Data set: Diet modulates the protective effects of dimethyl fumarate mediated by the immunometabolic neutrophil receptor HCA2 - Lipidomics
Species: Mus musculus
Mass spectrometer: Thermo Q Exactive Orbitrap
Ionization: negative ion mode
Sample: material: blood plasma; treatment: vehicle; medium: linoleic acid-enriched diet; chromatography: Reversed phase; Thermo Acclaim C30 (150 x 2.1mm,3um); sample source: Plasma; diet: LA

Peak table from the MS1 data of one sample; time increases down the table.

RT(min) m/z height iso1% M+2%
15.72 828.530 2.2e5 - -
15.72 826.531 2.1e5 - -
15.72 637.591 2.0e5 - -
15.72 724.648 2.0e5 - -
15.72 1075.657 2.0e5 60 -
15.72 954.645 1.8e5 59 -
15.72 874.598 1.8e5 - -
15.72 1143.645 1.5e5 65 -
15.72 792.572 1.3e5 - -
15.72 794.569 1.3e5 - -
15.72 1211.632 1.1e5 67 -
15.72 1347.605 9.0e4 69 -
15.72 864.615 8.7e4 - -
15.72 1022.633 8.7e4 67 -
15.72 1090.620 8.4e4 - -
15.72 1010.573 6.5e4 - -
15.72 1483.582 6.1e4 89 68
15.72 1158.610 5.2e4 - -
15.72 943.590 5.0e4 - -
15.72 872.566 4.4e4 - -
15.72 966.569 4.4e4 - -
15.78 678.607 1.2e6 47 -
15.78 833.678 9.8e5 51 15
15.78 808.670 8.3e5 54 -
15.78 632.600 7.4e5 43 -
15.78 1036.755 6.2e5 60 -
15.78 922.661 3.0e5 53 -
15.78 850.597 2.9e5 48 -
15.78 924.677 2.8e5 - -
15.78 668.578 2.8e5 - -
15.78 901.666 2.2e5 41 -
15.78 918.585 1.6e5 - -
15.78 986.572 1.5e5 48 -
15.78 969.653 1.4e5 67 -
15.78 773.655 1.3e5 67 -
15.78 805.581 1.2e5 - -
15.78 1037.640 9.3e4 - -
15.78 1105.625 7.0e4 - -
15.83 812.664 6.8e5 50 -
15.83 810.684 5.0e5 - -
